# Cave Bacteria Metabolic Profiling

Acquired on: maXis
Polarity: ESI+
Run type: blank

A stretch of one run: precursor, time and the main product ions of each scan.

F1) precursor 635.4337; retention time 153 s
idx ProductMz rel_int
1 319.2254 103
2 321.2402 61
3 323.2473 64
4 325.2125 203
5 326.2132 92
6 329.2062 85
7 333.2373 82
8 335.1227 155
9 335.2192 81
10 335.2567 100
11 349.2730 54
12 469.2130 66
13 633.4179 55
14 635.4316 1000

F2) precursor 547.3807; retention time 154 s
idx ProductMz rel_int
1 172.0985 20
2 186.1128 14
3 247.2022 23
4 269.2144 21
5 277.2128 30
6 291.2315 15
7 301.1409 22
8 307.2207 17
9 319.2259 17
10 324.3239 13
11 355.2148 13
12 381.1537 30
13 455.2971 14
14 547.3816 1000

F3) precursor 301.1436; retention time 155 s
idx ProductMz rel_int
1 109.1019 187
2 123.1205 283
3 133.1008 217
4 155.0839 274
5 159.1150 296
6 172.1205 234
7 173.0959 219
8 212.2398 183
9 213.1648 183
10 281.1975 238
11 282.1918 194
12 283.2065 255
13 285.2191 304
14 301.1416 1000

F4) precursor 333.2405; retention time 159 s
idx ProductMz rel_int
1 95.0913 129
2 108.0835 124
3 133.1024 153
4 147.1141 186
5 148.0873 122
6 159.1174 124
7 201.1610 118
8 207.1079 125
9 213.1647 133
10 240.2700 186
11 240.8797 149
12 249.1057 142
13 297.1807 124
14 333.2374 1000

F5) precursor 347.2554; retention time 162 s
idx ProductMz rel_int
1 115.0106 92
2 151.1484 139
3 163.1486 118
4 219.1909 92
5 226.2169 89
6 249.0398 89
7 249.1814 105
8 251.9878 84
9 284.1242 95
10 287.2758 84
11 302.2289 84
12 303.2286 83
13 345.2375 365
14 347.2563 1000

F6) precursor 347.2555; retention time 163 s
idx ProductMz rel_int
1 91.0569 62
2 109.0694 75
3 123.1149 62
4 131.0851 105
5 135.1160 91
6 159.1161 76
7 178.0859 69
8 195.1786 69
9 213.1328 62
10 229.2007 67
11 248.1154 64
12 249.2689 68
13 345.2417 128
14 347.2569 1000

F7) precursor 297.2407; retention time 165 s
idx ProductMz rel_int
1 50.9222 115
2 91.0575 209
3 121.1031 188
4 133.1035 121
5 135.1161 151
6 138.1395 107
7 139.1224 109
8 147.1132 153
9 149.1312 166
10 161.1370 147
11 175.1529 142
12 239.1614 110
13 243.2178 106
14 297.2389 1000

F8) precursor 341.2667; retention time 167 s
idx ProductMz rel_int
1 96.0944 49
2 107.0848 57
3 109.1017 49
4 117.0727 58
5 123.0841 50
6 147.1230 47
7 159.1110 53
8 164.0598 48
9 175.1510 64
10 191.1829 51
11 240.2310 102
12 322.2877 57
13 339.2286 49
14 341.2669 1000

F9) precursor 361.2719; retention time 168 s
idx ProductMz rel_int
1 135.1160 109
2 167.0984 84
3 199.1504 82
4 215.1078 76
5 229.2088 73
6 251.0430 153
7 252.0542 80
8 280.1744 77
9 320.7861 80
10 321.1797 99
11 322.2154 82
12 359.2541 174
13 359.3622 100
14 361.2719 1000

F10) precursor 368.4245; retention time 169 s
idx ProductMz rel_int
1 123.1150 22
2 137.1297 24
3 151.1094 24
4 197.0659 22
5 205.8855 19
6 248.9835 25
7 268.2566 31
8 322.3208 28
9 324.3259 195
10 324.3768 49
11 325.3290 69
12 327.2317 111
13 329.2449 22
14 368.4249 1000

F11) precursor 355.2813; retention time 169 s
idx ProductMz rel_int
1 97.0482 83
2 105.0690 115
3 109.1030 114
4 113.0785 81
5 115.0555 70
6 117.0684 71
7 126.0904 71
8 164.9011 90
9 227.1820 73
10 251.2438 74
11 296.2850 72
12 310.2539 73
13 313.2111 102
14 355.2809 1000

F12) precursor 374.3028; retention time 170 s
idx ProductMz rel_int
1 69.0074 23
2 103.9564 44
3 110.8452 22
4 121.1029 24
5 121.9668 67
6 121.9839 23
7 123.9630 36
8 185.0955 32
9 202.1235 24
10 292.8753 24
11 353.0749 23
12 368.9747 23
13 372.2577 52
14 374.3020 1000

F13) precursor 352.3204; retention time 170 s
idx ProductMz rel_int
1 93.0709 472
2 95.0858 826
3 107.0869 463
4 109.1041 1000
5 121.1017 564
6 135.0842 665
7 151.0957 542
8 161.1333 688
9 163.1502 679
10 195.1730 482
11 222.1911 514
12 309.2134 674
13 317.2925 624
14 335.2962 638

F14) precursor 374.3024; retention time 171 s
idx ProductMz rel_int
1 101.8523 40
2 103.9572 50
3 121.9658 66
4 123.9646 63
5 131.0919 50
6 131.9613 40
7 146.9815 62
8 149.0977 39
9 183.1185 58
10 205.0521 49
11 249.0711 44
12 269.2667 46
13 327.2319 40
14 374.3027 1000

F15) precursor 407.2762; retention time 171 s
idx ProductMz rel_int
1 109.1036 78
2 149.0281 118
3 158.9530 120
4 255.2292 80
5 281.1718 85
6 295.1525 150
7 327.2282 127
8 328.2366 80
9 359.2511 80
10 361.2972 141
11 405.2035 79
12 405.2964 522
13 405.3350 123
14 407.2760 1000

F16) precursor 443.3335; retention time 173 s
idx ProductMz rel_int
1 115.1023 23
2 144.9785 21
3 162.9871 32
4 203.1054 21
5 233.1195 24
6 235.1726 24
7 327.2247 23
8 344.3115 22
9 359.1805 24
10 405.2309 28
11 405.3149 27
12 441.2906 32
13 441.4417 29
14 443.3330 1000

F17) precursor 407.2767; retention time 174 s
idx ProductMz rel_int
1 118.0750 75
2 137.1018 75
3 149.0260 74
4 158.9530 90
5 281.1712 854
6 295.1524 98
7 359.2898 180
8 360.2905 101
9 361.3084 85
10 362.2703 85
11 369.2308 77
12 391.1907 143
13 405.2935 307
14 407.2749 1000

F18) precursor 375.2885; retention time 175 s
idx ProductMz rel_int
1 147.1166 99
2 151.1168 93
3 155.1087 76
4 159.1125 76
5 179.1885 80
6 254.2558 88
7 255.2302 71
8 281.2902 71
9 287.2336 71
10 301.1416 80
11 331.2556 74
12 373.2262 107
13 373.2708 341
14 375.2862 1000

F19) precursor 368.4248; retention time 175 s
idx ProductMz rel_int
1 94.9695 18
2 103.9555 19
3 109.0654 17
4 115.9634 20
5 123.0819 18
6 123.8661 17
7 139.1107 17
8 178.9651 28
9 196.1784 19
10 271.2237 18
11 275.2389 20
12 324.3265 157
13 325.3306 38
14 368.4248 1000

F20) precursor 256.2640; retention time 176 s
idx ProductMz rel_int
1 69.9270 100
2 102.0933 186
3 109.1047 94
4 125.1303 83
5 144.1374 98
6 151.9855 87
7 159.1175 101
8 171.1011 170
9 172.0966 176
10 173.0993 91
11 180.1397 90
12 186.1878 87
13 194.1027 112
14 256.2633 1000

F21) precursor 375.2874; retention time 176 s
idx ProductMz rel_int
1 110.1078 72
2 152.1571 79
3 155.0641 87
4 159.1276 81
5 185.0307 74
6 194.7679 87
7 251.2029 89
8 259.1261 77
9 285.9299 78
10 331.2574 97
11 333.2379 84
12 373.2376 128
13 373.2700 119
14 375.2884 1000

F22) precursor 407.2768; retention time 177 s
idx ProductMz rel_int
1 123.1150 153
2 137.0064 149
3 252.1205 149
4 295.1516 302
5 329.2421 161
6 359.2918 143
7 361.2690 222
8 363.2926 172
9 393.0555 184
10 405.2533 145
11 405.2977 310
12 405.3362 216
13 405.3832 145
14 407.2767 1000

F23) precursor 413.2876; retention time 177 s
idx ProductMz rel_int
1 157.0631 96
2 193.1926 99
3 308.0591 109
4 340.6698 94
5 345.2360 126
6 349.3500 96
7 371.1646 105
8 372.1623 94
9 373.2715 101
10 396.2739 165
11 410.4707 162
12 411.2488 121
13 411.2900 113
14 413.2926 1000

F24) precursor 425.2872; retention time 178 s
idx ProductMz rel_int
1 136.8552 16
2 142.9408 16
3 170.1546 16
4 194.0694 17
5 255.1604 22
6 301.1430 19
7 302.1513 18
8 309.2823 28
9 311.2915 22
10 322.3106 33
11 324.3281 33
12 380.3924 39
13 423.2717 32
14 425.2874 1000

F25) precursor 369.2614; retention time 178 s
idx ProductMz rel_int
1 101.0639 60
2 124.9391 68
3 149.1367 76
4 184.8892 99
5 268.2647 65
6 291.2235 74
7 310.2260 76
8 322.3118 82
9 324.3246 782
10 325.3280 241
11 328.2299 62
12 346.6541 74
13 349.2496 69
14 369.2607 1000

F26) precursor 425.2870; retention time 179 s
idx ProductMz rel_int
1 135.1167 68
2 165.1299 56
3 294.1184 55
4 303.1455 57
5 309.2764 96
6 311.2945 92
7 315.1149 97
8 322.3125 72
9 349.2347 55
10 379.3329 59
11 380.3847 147
12 381.3892 61
13 423.2791 56
14 425.2864 1000

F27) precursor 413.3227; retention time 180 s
idx ProductMz rel_int
1 107.9699 34
2 180.1823 32
3 201.0963 35
4 210.0938 35
5 217.1944 32
6 231.0905 34
7 232.8434 33
8 258.2232 32
9 279.2768 34
10 332.1386 35
11 345.2306 39
12 371.1577 64
13 411.4777 53
14 413.3230 1000

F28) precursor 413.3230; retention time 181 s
idx ProductMz rel_int
1 149.1318 28
2 172.0955 34
3 181.1281 28
4 184.1125 28
5 184.8874 32
6 295.0771 30
7 329.2072 30
8 343.2198 39
9 371.1630 47
10 372.1540 31
11 409.4193 28
12 411.3098 29
13 411.5054 29
14 413.3226 1000

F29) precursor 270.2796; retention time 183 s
idx ProductMz rel_int
1 101.0587 127
2 105.0670 145
3 111.0861 86
4 116.1063 148
5 117.0749 81
6 130.0880 84
7 132.0931 84
8 147.1190 84
9 158.1546 95
10 161.1121 107
11 217.1183 89
12 239.1584 89
13 243.1651 89
14 270.2787 1000

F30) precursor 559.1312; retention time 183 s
idx ProductMz rel_int
1 174.9827 135
2 252.1110 133
3 281.2868 156
4 287.0047 218
5 288.0166 212
6 302.0649 128
7 321.1815 132
8 340.3433 137
9 346.3412 156
10 357.0707 205
11 371.1622 133
12 372.1649 137
13 496.2848 145
14 559.1288 1000

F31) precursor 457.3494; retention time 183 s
idx ProductMz rel_int
1 116.0662 70
2 129.0540 61
3 189.0174 72
4 189.0377 62
5 195.8374 66
6 239.1553 70
7 277.1350 62
8 313.1970 93
9 353.1536 70
10 373.1946 106
11 391.3217 63
12 417.1945 65
13 455.3351 100
14 457.3501 1000

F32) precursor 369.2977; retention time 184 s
idx ProductMz rel_int
1 93.0461 27
2 104.0650 31
3 111.0434 33
4 129.0534 37
5 131.9606 36
6 165.0952 31
7 266.9945 30
8 268.2625 50
9 324.3249 326
10 325.3289 73
11 326.3304 36
12 327.2284 37
13 367.2296 31
14 369.2972 1000

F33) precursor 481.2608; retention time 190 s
idx ProductMz rel_int
1 107.1453 70
2 155.0691 64
3 191.0025 62
4 254.0971 69
5 289.1389 62
6 313.2796 96
7 345.2456 65
8 365.1060 65
9 389.3443 67
10 439.2156 70
11 461.4171 91
12 462.4410 64
13 479.3346 151
14 481.2621 1000

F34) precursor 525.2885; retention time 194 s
idx ProductMz rel_int
1 189.0072 94
2 216.9660 102
3 300.1178 96
4 301.1587 110
5 311.1438 110
6 403.2048 94
7 408.0891 99
8 507.4035 103
9 522.5045 110
10 522.5623 100
11 522.6000 115
12 523.3615 107
13 523.5961 224
14 525.2855 1000

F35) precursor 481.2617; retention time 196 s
idx ProductMz rel_int
1 59.0898 59
2 112.0814 80
3 172.1035 97
4 180.1557 58
5 187.9025 64
6 232.1130 62
7 253.0714 59
8 283.2840 66
9 355.1998 79
10 399.2947 60
11 434.3506 70
12 475.2523 83
13 479.5016 66
14 481.2632 1000

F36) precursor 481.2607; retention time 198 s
idx ProductMz rel_int
1 148.9837 91
2 153.1344 81
3 158.0836 102
4 172.9116 80
5 185.1388 79
6 261.1093 80
7 331.6750 84
8 399.1835 82
9 415.8151 80
10 465.2262 85
11 478.4376 120
12 479.4374 130
13 479.4717 90
14 481.2615 1000

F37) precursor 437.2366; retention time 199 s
idx ProductMz rel_int
1 142.9442 75
2 142.9910 68
3 145.0169 109
4 158.9552 91
5 160.9543 98
6 168.9484 118
7 184.8915 76
8 199.0045 73
9 199.9562 69
10 225.0180 114
11 313.1773 70
12 390.2073 72
13 435.2307 76
14 437.2358 1000

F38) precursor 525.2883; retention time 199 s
idx ProductMz rel_int
1 109.1005 99
2 140.1324 110
3 161.0818 98
4 171.0685 123
5 179.1805 89
6 222.9415 92
7 268.3081 91
8 311.1193 99
9 313.2160 98
10 331.1684 106
11 507.4017 100
12 522.5078 96
13 522.5873 138
14 525.2870 1000

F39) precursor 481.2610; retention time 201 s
idx ProductMz rel_int
1 98.0626 61
2 130.1628 65
3 134.9572 72
4 137.0970 64
5 182.7851 64
6 226.1464 61
7 271.0304 70
8 366.7635 62
9 382.0905 69
10 409.1940 63
11 462.4241 107
12 479.2564 80
13 479.3300 82
14 481.2607 1000

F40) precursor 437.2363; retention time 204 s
idx ProductMz rel_int
1 131.0025 97
2 158.9547 143
3 182.1866 97
4 187.0274 121
5 192.9995 89
6 196.2133 117
7 196.9770 90
8 250.2211 89
9 253.0875 93
10 277.1684 108
11 331.1772 89
12 335.7825 105
13 371.1703 155
14 437.2368 1000

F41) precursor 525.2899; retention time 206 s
idx ProductMz rel_int
1 133.0866 78
2 152.9946 78
3 173.0871 71
4 176.1550 76
5 187.0862 74
6 221.1942 74
7 260.8946 86
8 276.9766 74
9 281.0940 82
10 291.1945 74
11 391.3201 78
12 418.1376 74
13 522.5955 97
14 525.2880 1000

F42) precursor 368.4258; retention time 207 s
idx ProductMz rel_int
1 135.9848 75
2 174.9856 89
3 178.9600 64
4 192.0370 66
5 202.1014 64
6 245.8978 67
7 260.2050 63
8 262.0935 73
9 267.2677 70
10 268.2586 82
11 324.3253 674
12 325.3257 120
13 335.8410 72
14 368.4254 1000

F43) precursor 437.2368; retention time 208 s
idx ProductMz rel_int
1 99.9874 90
2 141.0684 90
3 156.9512 85
4 158.9974 90
5 214.1326 88
6 223.2031 85
7 231.0516 86
8 251.1213 97
9 316.1891 88
10 357.2525 122
11 370.0874 97
12 418.8369 88
13 421.1997 88
14 437.2350 1000

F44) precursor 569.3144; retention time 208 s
idx ProductMz rel_int
1 143.0181 108
2 161.0846 105
3 240.1588 136
4 243.0694 112
5 250.9260 106
6 252.1050 155
7 252.1271 124
8 294.1495 126
9 298.8661 105
10 301.1764 105
11 305.0594 141
12 357.0384 117
13 567.2982 112
14 569.3104 1000

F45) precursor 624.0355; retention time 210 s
idx ProductMz rel_int
1 331.9550 51
2 393.9713 51
3 413.9774 31
4 455.9873 36
5 475.9944 35
6 477.9893 84
7 540.0066 136
8 558.0170 51
9 622.0297 1000

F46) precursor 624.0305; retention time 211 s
idx ProductMz rel_int
1 393.9688 40
2 455.9865 39
3 475.9932 44
4 477.9881 51
5 540.0054 137
6 558.0184 57
7 622.0284 1000
8 624.0319 32

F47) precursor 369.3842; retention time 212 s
idx ProductMz rel_int
1 101.0755 140
2 107.0856 122
3 107.9699 152
4 111.0482 128
5 121.1074 168
6 130.0609 192
7 167.0754 126
8 170.9932 122
9 184.9801 122
10 196.1658 142
11 219.1882 122
12 245.9972 158
13 324.3243 1000
14 369.3863 459

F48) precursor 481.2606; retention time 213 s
idx ProductMz rel_int
1 143.0963 79
2 148.9246 72
3 163.1572 75
4 164.0369 83
5 175.0800 93
6 180.0996 69
7 226.1136 73
8 231.0634 76
9 251.1335 68
10 253.0397 89
11 280.9735 82
12 412.4697 69
13 479.2387 75
14 481.2629 1000

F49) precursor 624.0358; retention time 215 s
idx ProductMz rel_int
1 455.9874 43
2 475.9890 41
3 477.9895 73
4 540.0045 200
5 558.0143 50
6 622.0286 1000
7 624.0356 36

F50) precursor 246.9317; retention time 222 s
idx ProductMz rel_int
1 151.9011 73
2 153.8947 1000
3 155.8922 259
4 159.9863 72
5 160.1019 85
6 168.9180 618
7 170.9153 214
8 171.9042 323
9 172.1161 76
10 175.9016 74
11 186.9281 322
12 188.9273 243
13 189.9209 98
14 212.1473 90

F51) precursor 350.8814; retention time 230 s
idx ProductMz rel_int
1 91.0569 198
2 132.9599 205
3 134.9553 1000
4 146.9499 207
5 154.9342 194
6 156.8948 247
7 174.9030 270
8 178.8636 219
9 178.9477 428
10 180.8625 431
11 186.9419 200
12 222.8580 242
13 224.8499 242
14 285.0925 325

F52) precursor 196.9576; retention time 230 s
idx ProductMz rel_int
1 101.9235 123
2 102.9267 262
3 104.0548 110
4 109.0341 110
5 109.9584 265
6 112.9248 117
7 118.9406 110
8 119.9326 189
9 134.9577 1000
10 135.9562 252
11 140.9591 113
12 150.9513 215
13 152.9642 197
14 156.0484 139

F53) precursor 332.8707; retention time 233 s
idx ProductMz rel_int
1 133.9603 314
2 134.9584 1000
3 150.9511 257
4 152.9670 444
5 172.1001 437
6 176.9147 184
7 178.9088 367
8 178.9457 380
9 186.8703 184
10 194.9397 184
11 196.9181 334
12 196.9574 173
13 204.8755 191
14 210.8674 201

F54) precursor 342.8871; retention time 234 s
idx ProductMz rel_int
1 118.9423 203
2 134.9560 603
3 142.9519 1000
4 170.8751 252
5 174.8732 221
6 178.9475 243
7 186.9418 503
8 188.9340 203
9 204.8761 222
10 208.8839 235
11 232.8714 235
12 246.8638 238
13 258.8524 202
14 276.8604 202

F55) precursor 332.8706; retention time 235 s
idx ProductMz rel_int
1 134.9567 1000
2 144.9523 134
3 152.9686 365
4 172.0961 230
5 176.9115 385
6 177.9502 133
7 178.9088 233
8 178.9460 589
9 186.1174 138
10 186.9409 151
11 194.9217 185
12 196.9577 281
13 228.8774 137
14 232.9279 163

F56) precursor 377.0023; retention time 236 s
idx ProductMz rel_int
1 132.9615 124
2 133.9603 109
3 134.9570 1000
4 135.9576 312
5 142.9523 415
6 144.9476 184
7 146.9452 152
8 152.9677 222
9 165.0056 170
10 178.9464 592
11 179.9477 158
12 196.9583 200
13 232.8757 173
14 274.8642 165

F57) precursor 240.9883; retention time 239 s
idx ProductMz rel_int
1 99.9873 89
2 107.0877 90
3 107.9905 103
4 134.9777 245
5 142.9561 93
6 146.9932 99
7 152.9653 93
8 162.9750 1000
9 172.0959 150
10 180.9864 827
11 181.9855 96
12 198.9955 119
13 200.9949 90
14 217.9803 96

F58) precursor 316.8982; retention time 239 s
idx ProductMz rel_int
1 134.9583 62
2 134.9799 65
3 152.9894 71
4 158.9479 51
5 162.9741 1000
6 168.8746 45
7 176.9116 39
8 180.9846 793
9 194.8928 71
10 196.9182 64
11 198.9951 116
12 212.9039 54
13 230.9153 79
14 240.9867 106

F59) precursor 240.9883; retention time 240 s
idx ProductMz rel_int
1 81.9835 58
2 88.9299 65
3 114.0279 55
4 132.9718 55
5 134.1042 67
6 134.9790 196
7 147.9523 151
8 158.0811 98
9 162.9288 57
10 162.9749 1000
11 163.9771 83
12 180.9852 386
13 198.9980 85
14 205.1531 58

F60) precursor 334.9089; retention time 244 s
idx ProductMz rel_int
1 101.9493 221
2 118.9399 190
3 133.9592 193
4 134.9575 1000
5 150.9520 236
6 152.9680 204
7 176.9126 215
8 178.9114 228
9 178.9467 447
10 179.9646 388
11 196.9542 166
12 210.8664 268
13 246.8886 234
14 250.9440 201

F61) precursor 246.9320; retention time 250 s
idx ProductMz rel_int
1 92.9061 144
2 134.9589 175
3 134.9827 135
4 139.0128 182
5 153.8949 736
6 155.8929 233
7 166.9237 151
8 168.9183 1000
9 168.9571 145
10 170.9136 241
11 171.9055 460
12 184.9750 184
13 186.9291 605
14 188.9241 236

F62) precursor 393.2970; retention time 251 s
idx ProductMz rel_int
1 134.9568 819
2 152.9703 441
3 162.9744 463
4 172.1004 337
5 178.9461 1000
6 194.8954 846
7 196.9587 397
8 212.9035 446
9 230.9158 385
10 238.8861 763
11 248.9252 349
12 256.8958 375
13 274.9029 795
14 393.2924 385

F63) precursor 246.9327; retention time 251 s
idx ProductMz rel_int
1 51.8971 133
2 90.9034 156
3 134.9540 161
4 140.0601 128
5 153.8950 1000
6 155.8916 422
7 158.0824 138
8 168.9187 631
9 170.9148 353
10 171.9048 415
11 173.9032 232
12 180.9838 229
13 186.9274 550
14 188.9248 264

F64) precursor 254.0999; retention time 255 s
idx ProductMz rel_int
1 120.9434 72
2 132.9406 48
3 132.9620 150
4 133.9622 48
5 134.9569 1000
6 150.9514 96
7 152.9677 123
8 163.8857 86
9 168.9645 77
10 172.0945 48
11 176.9102 101
12 176.9500 52
13 178.9469 175
14 196.9579 51

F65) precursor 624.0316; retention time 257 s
idx ProductMz rel_int
1 415.9709 30
2 475.9940 33
3 477.9894 91
4 540.0051 112
5 558.0196 44
6 622.0291 1000
7 624.0306 36

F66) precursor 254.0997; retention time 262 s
idx ProductMz rel_int
1 119.9303 49
2 120.9418 74
3 132.9613 194
4 133.9613 70
5 134.9572 1000
6 150.9505 137
7 152.9684 234
8 161.8862 94
9 163.8870 80
10 172.0953 64
11 176.9110 103
12 178.9489 162
13 179.9050 82
14 196.9579 184

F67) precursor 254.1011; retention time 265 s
idx ProductMz rel_int
1 102.9294 61
2 118.9245 48
3 132.9431 58
4 132.9616 136
5 133.9605 53
6 134.9576 1000
7 150.9519 105
8 152.9668 170
9 161.8901 105
10 163.8861 48
11 176.9117 71
12 178.9462 104
13 192.9431 44
14 196.9578 59

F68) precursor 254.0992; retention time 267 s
idx ProductMz rel_int
1 111.0819 39
2 132.9606 207
3 133.9630 42
4 134.9570 1000
5 140.9879 42
6 150.9513 70
7 152.9676 226
8 161.8867 64
9 163.8854 86
10 178.9140 43
11 178.9460 159
12 179.9008 48
13 196.9578 65
14 213.1329 37

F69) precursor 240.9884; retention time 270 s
idx ProductMz rel_int
1 116.9691 138
2 134.9212 78
3 134.9549 110
4 134.9791 103
5 152.1472 77
6 154.0534 109
7 162.1052 113
8 162.9746 1000
9 162.9986 78
10 163.9747 109
11 167.8573 88
12 180.9850 533
13 181.9862 113
14 198.9955 84

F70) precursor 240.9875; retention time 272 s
idx ProductMz rel_int
1 84.9587 90
2 100.9416 103
3 130.9341 97
4 134.9787 207
5 142.0780 99
6 150.9499 107
7 152.9940 166
8 162.9743 1000
9 164.9699 158
10 165.9595 94
11 180.9838 395
12 198.9973 119
13 218.8439 89
14 233.0315 85

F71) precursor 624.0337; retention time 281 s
idx ProductMz rel_int
1 393.9700 61
2 413.9759 49
3 415.9731 31
4 455.9854 48
5 475.9905 43
6 477.9911 60
7 540.0057 148
8 558.0156 41
9 622.0291 1000
10 624.0341 33

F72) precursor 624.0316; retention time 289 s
idx ProductMz rel_int
1 475.9900 37
2 477.9895 52
3 540.0062 135
4 558.0166 39
5 622.0292 1000

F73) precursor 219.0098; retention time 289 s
idx ProductMz rel_int
1 119.0013 97
2 125.9209 92
3 125.9744 103
4 132.9397 148
5 132.9649 100
6 133.9616 118
7 134.9569 1000
8 134.9943 118
9 135.9560 112
10 140.9955 92
11 150.9489 254
12 155.0295 92
13 155.9796 107
14 159.0059 184

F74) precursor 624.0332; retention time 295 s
idx ProductMz rel_int
1 393.9701 33
2 413.9738 31
3 415.9728 32
4 455.9859 32
5 475.9940 42
6 477.9894 81
7 540.0074 145
8 558.0165 58
9 622.0285 1000
10 624.0322 41

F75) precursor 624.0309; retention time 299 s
idx ProductMz rel_int
1 393.9704 36
2 413.9785 32
3 455.9882 37
4 475.9936 35
5 477.9873 54
6 540.0063 142
7 558.0169 51
8 622.0298 1000
9 624.0309 32

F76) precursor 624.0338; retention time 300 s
idx ProductMz rel_int
1 393.9694 33
2 455.9866 64
3 475.9898 42
4 477.9895 59
5 540.0071 146
6 558.0137 61
7 622.0294 1000

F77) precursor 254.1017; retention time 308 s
idx ProductMz rel_int
1 99.9336 57
2 120.9407 150
3 132.9614 177
4 134.9569 1000
5 144.9595 59
6 150.9507 90
7 152.9667 285
8 156.0807 80
9 171.0764 59
10 178.9068 63
11 178.9430 85
12 183.9103 57
13 196.9564 178
14 218.9999 56

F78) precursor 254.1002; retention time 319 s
idx ProductMz rel_int
1 98.8990 131
2 102.9302 115
3 132.9612 99
4 134.9572 1000
5 142.9465 156
6 151.9790 94
7 152.9675 180
8 152.9942 106
9 161.1095 102
10 161.8868 104
11 172.0988 194
12 176.9101 127
13 178.9477 112
14 196.9559 126

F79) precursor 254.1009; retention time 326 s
idx ProductMz rel_int
1 68.9431 123
2 110.0735 132
3 119.9377 118
4 132.9598 189
5 134.9572 1000
6 139.9255 129
7 141.0729 145
8 141.9739 136
9 150.9506 205
10 152.9691 221
11 161.8915 157
12 172.0968 318
13 176.9119 214
14 178.9461 189

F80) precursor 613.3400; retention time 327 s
idx ProductMz rel_int
1 128.0690 77
2 239.1091 77
3 247.2207 86
4 300.0799 80
5 303.1870 80
6 373.0294 83
7 393.2828 91
8 410.4496 90
9 444.4506 76
10 489.5941 86
11 495.1030 82
12 505.2879 87
13 611.3145 108
14 613.3392 1000

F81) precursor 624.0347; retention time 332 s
idx ProductMz rel_int
1 393.9701 49
2 475.9959 47
3 477.9897 42
4 540.0052 125
5 558.0173 54
6 622.0288 1000

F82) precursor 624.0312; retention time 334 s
idx ProductMz rel_int
1 331.9549 35
2 393.9709 46
3 455.9859 36
4 475.9956 46
5 477.9900 67
6 540.0059 139
7 558.0139 43
8 622.0284 1000

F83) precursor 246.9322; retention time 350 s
idx ProductMz rel_int
1 90.9039 272
2 108.9138 156
3 120.0836 142
4 140.9961 117
5 153.8947 1000
6 154.0709 237
7 155.8889 154
8 168.9161 469
9 170.9130 127
10 170.9560 122
11 171.9058 589
12 173.8959 172
13 186.1167 138
14 186.9278 697

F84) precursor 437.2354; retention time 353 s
idx ProductMz rel_int
1 107.9658 126
2 134.9609 126
3 152.9464 293
4 153.1321 133
5 156.1006 136
6 158.9422 119
7 162.9738 136
8 170.9606 164
9 186.1183 120
10 186.9284 120
11 222.9071 157
12 299.2200 145
13 435.2297 143
14 437.2331 1000

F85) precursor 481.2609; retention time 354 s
idx ProductMz rel_int
1 90.0412 79
2 160.0718 83
3 172.0988 136
4 198.0523 77
5 216.1266 76
6 229.8594 82
7 242.8646 86
8 280.8370 75
9 311.0248 81
10 316.1888 77
11 327.1835 87
12 344.8947 81
13 456.7208 79
14 481.2623 1000

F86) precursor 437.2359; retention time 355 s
idx ProductMz rel_int
1 150.9507 163
2 152.9479 261
3 165.0083 125
4 170.9552 212
5 219.0352 110
6 234.9808 113
7 238.8880 148
8 244.9476 123
9 317.1446 159
10 325.6679 105
11 379.1589 133
12 398.2113 105
13 413.9730 107
14 437.2355 1000

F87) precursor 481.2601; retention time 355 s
idx ProductMz rel_int
1 135.0081 127
2 140.0642 107
3 178.0992 103
4 211.8607 113
5 217.1270 113
6 221.9187 115
7 233.9975 102
8 248.9709 103
9 251.1492 103
10 267.0723 103
11 279.1173 108
12 317.1933 113
13 347.9728 115
14 481.2618 1000

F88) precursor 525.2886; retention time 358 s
idx ProductMz rel_int
1 110.0723 95
2 130.0880 91
3 168.9717 85
4 172.0986 228
5 214.9911 87
6 239.0323 91
7 249.9976 102
8 294.0808 89
9 294.9268 124
10 315.1530 101
11 387.1506 97
12 398.6554 91
13 405.0549 95
14 525.2864 1000

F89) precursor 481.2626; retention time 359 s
idx ProductMz rel_int
1 110.0702 112
2 150.9531 136
3 167.0034 104
4 172.0964 174
5 183.0164 118
6 185.9214 101
7 198.0747 181
8 202.9667 107
9 205.8969 102
10 225.0001 104
11 252.1552 118
12 315.9201 104
13 400.2248 144
14 481.2580 1000

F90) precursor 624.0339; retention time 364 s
idx ProductMz rel_int
1 393.9697 42
2 415.9706 30
3 455.9882 31
4 475.9951 39
5 477.9905 49
6 540.0059 132
7 558.0170 43
8 622.0288 1000
9 624.0320 36

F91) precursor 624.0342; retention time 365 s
idx ProductMz rel_int
1 393.9716 54
2 455.9847 39
3 475.9925 43
4 477.9911 71
5 540.0066 107
6 558.0150 44
7 622.0289 1000
